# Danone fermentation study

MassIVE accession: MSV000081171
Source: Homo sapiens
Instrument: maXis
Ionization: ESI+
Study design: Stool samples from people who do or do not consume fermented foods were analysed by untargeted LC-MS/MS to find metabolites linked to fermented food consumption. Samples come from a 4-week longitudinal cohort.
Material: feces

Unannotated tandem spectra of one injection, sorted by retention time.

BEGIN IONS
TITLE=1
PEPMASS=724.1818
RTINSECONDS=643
685.4352 100
724.1743 95
721.5035 63
87.0445 56
686.4411 56
706.1552 55
706.4818 50
722.5292 48
722.1873 43
200.1251 38
END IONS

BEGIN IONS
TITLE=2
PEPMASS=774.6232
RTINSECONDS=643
706.6354 100
707.6440 38
772.1850 12
725.8327 8
729.6064 7
553.8674 6
726.2920 6
771.6101 6
90.9817 6
705.6127 6
END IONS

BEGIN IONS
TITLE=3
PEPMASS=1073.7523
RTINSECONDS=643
1073.7469 100
87.0443 59
1052.7120 40
117.0929 36
1070.7708 34
1053.7312 32
1048.7474 27
1070.6382 25
563.3718 22
909.6192 21
END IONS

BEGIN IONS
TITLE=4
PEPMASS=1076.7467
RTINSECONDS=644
1076.7444 100
1073.2499 18
1074.2654 18
87.0449 14
1073.7678 13
1074.7660 12
1053.2418 5
1048.2418 5
1052.7144 4
1024.2058 3
END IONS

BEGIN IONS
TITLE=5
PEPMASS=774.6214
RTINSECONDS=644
706.6313 100
707.6353 48
725.8333 14
708.6260 8
772.8546 7
770.5233 6
311.2069 5
772.0320 5
774.6171 5
466.7983 5
END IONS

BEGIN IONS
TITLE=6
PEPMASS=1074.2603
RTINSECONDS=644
1074.2576 100
87.0428 47
186.1180 33
203.1262 28
621.4149 27
1053.7191 26
1071.7915 24
1053.2085 21
157.1216 18
200.1096 18
END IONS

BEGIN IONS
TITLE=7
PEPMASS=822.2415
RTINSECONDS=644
822.2300 100
820.5652 36
820.2361 26
87.0432 22
819.8991 20
803.5483 15
803.2208 8
363.9026 8
819.6451 8
803.8899 7
END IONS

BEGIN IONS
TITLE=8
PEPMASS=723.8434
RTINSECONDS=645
723.8454 100
685.4294 48
87.0450 40
721.4988 28
175.1333 27
267.1754 26
621.4169 25
686.4467 25
447.2888 25
722.1849 24
END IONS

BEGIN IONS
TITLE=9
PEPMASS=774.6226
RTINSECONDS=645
706.6279 100
707.6337 46
772.0223 11
708.6399 8
725.8367 7
283.6864 7
728.6150 6
706.9688 6
117.0908 6
770.6281 5
END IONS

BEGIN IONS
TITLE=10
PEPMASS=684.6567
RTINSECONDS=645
684.6516 100
282.2762 48
264.2678 36
666.6374 29
681.5740 29
365.1318 27
667.6298 26
367.1492 25
366.1447 25
664.4631 24
END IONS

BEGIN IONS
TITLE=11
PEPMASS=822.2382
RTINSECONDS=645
822.2288 100
820.5733 44
87.0444 21
803.2257 19
802.8831 18
819.8889 18
200.1219 11
795.5424 9
820.2296 8
819.5976 8
END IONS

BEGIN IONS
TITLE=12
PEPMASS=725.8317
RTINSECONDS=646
725.8301 100
724.1780 11
723.4994 9
723.8401 9
685.4349 7
686.4407 4
117.0905 3
325.2201 3
723.1719 3
305.8693 3
END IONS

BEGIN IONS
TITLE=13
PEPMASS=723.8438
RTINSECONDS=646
723.8417 100
685.4379 67
87.0450 53
686.4379 35
325.2183 33
409.2696 32
447.2913 30
721.5042 30
99.0805 29
117.0908 28
END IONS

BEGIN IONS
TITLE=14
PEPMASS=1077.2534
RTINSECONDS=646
1077.2393 100
1075.7257 75
1074.7627 12
1073.7633 12
1074.2622 10
1075.2654 10
1073.2489 9
87.0404 5
1052.7102 5
1047.7032 4
END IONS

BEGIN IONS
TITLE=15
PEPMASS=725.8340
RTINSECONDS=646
725.8340 100
723.8478 9
724.1776 8
685.4427 7
723.5059 6
305.8723 4
723.1635 4
87.0433 3
117.0898 3
186.1257 2
END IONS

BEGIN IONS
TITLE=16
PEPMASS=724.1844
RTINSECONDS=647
724.1816 100
685.4377 78
87.0451 56
117.0895 54
325.2242 51
679.4677 49
505.3376 44
438.2827 43
686.4429 35
621.4151 32
END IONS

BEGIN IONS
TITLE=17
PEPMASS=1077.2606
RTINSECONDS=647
1077.2571 100
1075.7235 56
1074.2677 12
1075.2756 10
1074.7710 10
1073.7550 5
1073.2560 5
87.0445 5
145.0888 4
447.2910 3
END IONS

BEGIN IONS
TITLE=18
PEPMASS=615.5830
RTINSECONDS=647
615.5870 100
612.3851 10
612.9196 9
613.4213 8
611.8983 8
588.8965 7
612.4326 5
573.3610 5
301.1000 4
589.4302 4
END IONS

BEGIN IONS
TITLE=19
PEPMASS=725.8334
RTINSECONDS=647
725.8332 100
724.1829 9
723.8405 7
723.4992 4
685.4374 4
723.1676 4
117.0909 3
175.1321 2
364.2498 2
679.4648 2
END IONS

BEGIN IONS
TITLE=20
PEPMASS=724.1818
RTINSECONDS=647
724.1838 100
685.4402 73
505.3436 65
87.0443 63
447.2876 54
679.4584 50
117.0911 48
438.2901 47
621.4239 47
467.3075 44
END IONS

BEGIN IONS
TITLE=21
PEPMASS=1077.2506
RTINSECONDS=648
1077.2537 100
1075.7286 26
1074.2542 14
1074.7810 10
1073.7416 7
1073.2480 5
1075.2706 5
87.0411 3
1074.6816 3
621.4286 3
END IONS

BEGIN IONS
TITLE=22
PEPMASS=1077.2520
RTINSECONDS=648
1077.2443 100
1075.7258 31
1074.2731 11
1074.7559 7
87.0430 6
1075.2656 5
1073.7440 4
1053.2305 3
854.5954 3
621.4229 3
END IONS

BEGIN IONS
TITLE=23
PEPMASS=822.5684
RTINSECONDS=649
822.5655 100
820.5715 19
820.9135 17
820.2345 12
821.0536 8
819.8950 8
818.5676 5
803.5549 5
796.5437 5
819.2806 5
END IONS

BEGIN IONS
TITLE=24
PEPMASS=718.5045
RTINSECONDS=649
305.8708 100
117.0904 90
247.8329 71
389.2475 70
409.2691 66
496.3258 65
447.2995 63
233.1750 61
380.2485 60
467.3046 59
END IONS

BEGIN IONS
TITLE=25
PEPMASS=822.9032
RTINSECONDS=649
822.9067 100
820.9114 30
820.5689 18
821.2520 16
821.0508 12
803.2288 12
820.2319 12
819.8868 9
802.8874 8
87.0446 7
END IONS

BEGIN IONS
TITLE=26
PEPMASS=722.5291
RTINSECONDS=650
186.1246 100
447.2960 88
467.3100 80
81.0305 79
305.8740 77
117.0927 74
621.4167 74
438.2870 71
267.1828 66
505.3423 66
END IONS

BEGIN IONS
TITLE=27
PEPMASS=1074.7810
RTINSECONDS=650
1074.7749 100
911.6345 39
679.4653 33
853.5868 27
563.3817 22
737.5100 21
1073.2502 21
1023.7144 18
795.5479 18
1071.8046 17
END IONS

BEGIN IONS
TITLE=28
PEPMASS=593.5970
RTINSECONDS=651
310.3082 100
593.6054 54
311.3141 28
309.3243 22
327.3389 14
328.3410 7
590.3892 7
590.5643 6
591.3329 5
393.2358 4
END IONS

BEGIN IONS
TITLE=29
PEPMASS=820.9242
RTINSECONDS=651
820.9134 100
87.0443 52
117.0900 48
525.3569 39
563.3893 39
725.4882 33
737.5043 27
554.3703 26
795.5388 25
505.3312 23
END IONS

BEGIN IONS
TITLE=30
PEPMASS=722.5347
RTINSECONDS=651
679.4642 100
447.2940 92
505.3356 81
305.8712 80
117.0919 76
621.4157 72
563.3794 72
389.2484 68
496.3316 60
99.0808 56
END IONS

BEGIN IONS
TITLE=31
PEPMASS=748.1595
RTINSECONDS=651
725.4905 100
726.1708 75
725.8325 69
744.5007 66
726.5099 41
744.8325 38
745.1671 31
744.1673 29
745.4967 22
746.6373 14
END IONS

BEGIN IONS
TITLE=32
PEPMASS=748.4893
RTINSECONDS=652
725.8307 100
725.4970 74
726.1636 61
744.4974 34
744.8365 34
745.1663 26
726.4988 25
748.4943 14
745.5861 11
725.4223 9
END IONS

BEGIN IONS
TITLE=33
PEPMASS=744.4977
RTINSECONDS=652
744.4979 100
725.8297 68
725.4979 56
726.1672 46
742.5046 31
742.8401 21
87.0439 19
200.1201 15
676.6202 14
726.5115 13
END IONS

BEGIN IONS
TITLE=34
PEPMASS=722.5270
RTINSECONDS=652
447.2888 100
467.3109 79
325.2195 76
621.4175 71
438.2845 71
505.3334 67
685.4315 66
117.0910 62
273.1878 58
563.3765 56
END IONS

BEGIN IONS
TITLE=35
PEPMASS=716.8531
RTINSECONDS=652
438.2917 100
305.8708 79
302.2075 79
409.2694 77
447.2939 62
467.3154 61
157.1235 60
233.1737 59
496.3284 57
215.1427 55
END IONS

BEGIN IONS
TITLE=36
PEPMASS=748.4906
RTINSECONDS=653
725.8305 100
725.4940 71
744.8362 36
726.1658 31
745.1735 30
726.4994 26
744.4948 24
745.5053 12
745.8561 10
748.4807 10
END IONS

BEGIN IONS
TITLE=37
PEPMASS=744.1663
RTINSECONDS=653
725.8301 100
744.1608 95
725.5023 70
726.1598 62
726.4996 29
742.5045 24
87.0439 20
200.1232 20
725.4407 14
741.5095 14
END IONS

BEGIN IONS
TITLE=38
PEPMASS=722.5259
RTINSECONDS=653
117.0911 100
447.2878 93
496.3277 92
325.2208 71
305.8700 66
621.4225 64
306.2080 62
99.0810 57
679.4630 57
438.2848 56
END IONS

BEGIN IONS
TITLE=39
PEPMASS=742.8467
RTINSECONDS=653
725.4989 100
742.8371 81
345.2261 26
725.8421 24
740.5947 23
739.6078 22
726.1567 22
81.0307 21
229.1380 19
337.0961 17
END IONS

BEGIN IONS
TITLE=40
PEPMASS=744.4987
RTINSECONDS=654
744.5053 100
725.8319 66
725.5080 28
726.1719 23
742.8477 20
726.4974 16
742.5093 12
742.5649 11
87.0426 11
740.8280 9
END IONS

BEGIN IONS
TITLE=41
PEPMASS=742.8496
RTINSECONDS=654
725.5063 100
725.8384 69
742.8420 65
741.1942 57
739.4934 52
337.1096 44
739.5975 40
200.1215 30
676.7941 30
724.8098 30
END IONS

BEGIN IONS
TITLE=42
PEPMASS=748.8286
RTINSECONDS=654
725.8343 100
725.4980 89
745.1708 66
726.1691 63
726.5010 40
744.8430 28
745.4918 17
726.8478 13
615.5782 11
744.5054 9
END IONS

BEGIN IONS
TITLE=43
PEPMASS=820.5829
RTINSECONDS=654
795.5453 100
817.0715 93
117.0920 90
737.5085 80
796.5536 72
725.8484 69
679.4708 68
215.1479 67
331.2084 65
99.0808 63
END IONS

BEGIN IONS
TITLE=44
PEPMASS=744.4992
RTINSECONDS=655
744.5005 100
725.8287 40
725.4951 34
726.1683 22
742.5155 20
742.8516 13
87.0454 6
726.5037 5
741.5309 5
229.1438 5
END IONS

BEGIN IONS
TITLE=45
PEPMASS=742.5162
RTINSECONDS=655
742.5054 100
725.4880 79
87.0423 77
726.1604 57
738.4947 54
740.5977 44
740.1640 42
740.4666 41
373.2488 38
186.1175 32
END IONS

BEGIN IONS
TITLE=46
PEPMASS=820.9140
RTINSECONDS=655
820.9236 100
818.5789 42
447.2967 31
99.0813 30
87.0448 28
554.3694 26
117.0912 26
175.1342 25
380.2483 24
215.1468 24
END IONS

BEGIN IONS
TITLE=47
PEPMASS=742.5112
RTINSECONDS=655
87.0436 100
725.4956 68
726.1770 37
99.0815 30
739.6025 27
333.2068 23
237.8081 22
738.7588 22
200.1217 19
338.1095 19
END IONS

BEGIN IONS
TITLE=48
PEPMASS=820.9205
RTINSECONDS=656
820.9266 100
554.3721 41
795.5496 40
496.3427 34
737.4987 33
815.2467 33
175.1285 31
818.9386 31
87.0447 29
818.5803 29
END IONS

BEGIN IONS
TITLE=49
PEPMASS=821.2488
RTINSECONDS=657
821.2528 100
554.3702 43
87.0448 39
117.0936 35
819.2600 32
819.6183 29
389.2471 23
101.0960 23
795.5325 23
313.1953 22
END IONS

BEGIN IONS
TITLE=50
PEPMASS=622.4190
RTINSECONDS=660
619.3605 100
620.3636 33
216.9272 27
573.3572 25
604.9926 14
90.9770 13
430.9055 11
226.9551 11
205.1173 10
525.3673 10
END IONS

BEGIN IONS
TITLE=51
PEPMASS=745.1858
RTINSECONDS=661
725.8356 100
725.4974 84
742.8371 49
726.1684 44
726.5091 34
743.1793 30
742.5122 28
87.0437 26
743.5170 18
200.1235 18
END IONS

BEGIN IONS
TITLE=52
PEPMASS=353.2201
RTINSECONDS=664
230.1398 100
124.0895 18
231.1421 17
148.0876 14
292.8635 7
254.8799 6
109.9263 6
306.8744 6
128.1196 4
266.8851 4
END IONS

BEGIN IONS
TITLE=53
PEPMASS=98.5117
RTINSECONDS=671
87.0039 100
96.0097 55
90.9471 12
97.0084 11
88.0045 7
77.0039 5
77.9960 3
96.0770 3
80.9731 3
82.9948 3
END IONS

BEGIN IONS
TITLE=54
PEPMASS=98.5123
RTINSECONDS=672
87.0038 100
96.0098 94
86.0075 8
97.0069 7
95.0134 6
90.9465 6
87.1204 4
88.0035 3
END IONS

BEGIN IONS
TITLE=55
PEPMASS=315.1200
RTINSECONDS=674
149.0600 100
150.0634 13
105.0338 11
267.8826 3
266.9113 3
285.9007 2
297.8702 2
END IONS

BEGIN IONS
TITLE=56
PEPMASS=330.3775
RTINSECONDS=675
149.0597 100
282.8841 17
268.8939 16
226.8927 12
286.8999 12
264.8685 11
188.9260 11
275.8793 7
250.8784 6
266.8976 6
END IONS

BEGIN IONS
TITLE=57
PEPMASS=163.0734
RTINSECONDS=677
163.0754 100
105.0327 43
117.9782 11
113.9665 6
143.9866 6
104.0624 6
97.9672 5
148.0579 5
133.9746 4
84.9588 4
END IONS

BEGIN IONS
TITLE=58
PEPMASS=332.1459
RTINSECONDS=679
149.0600 100
268.8982 19
150.0616 11
105.0346 8
286.8993 5
106.0409 4
311.0053 3
250.8892 3
283.8759 3
180.9119 2
END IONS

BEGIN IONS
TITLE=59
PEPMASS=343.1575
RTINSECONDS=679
163.0752 100
105.0329 24
164.0789 18
319.8751 5
282.8741 5
150.0623 4
283.0259 4
304.8986 4
336.8405 4
273.2119 3
END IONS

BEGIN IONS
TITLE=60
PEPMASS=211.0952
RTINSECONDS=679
149.0602 100
105.0338 98
188.9257 45
170.9168 17
205.9441 7
82.0648 6
186.9666 6
168.9825 6
195.1162 6
141.9739 5
END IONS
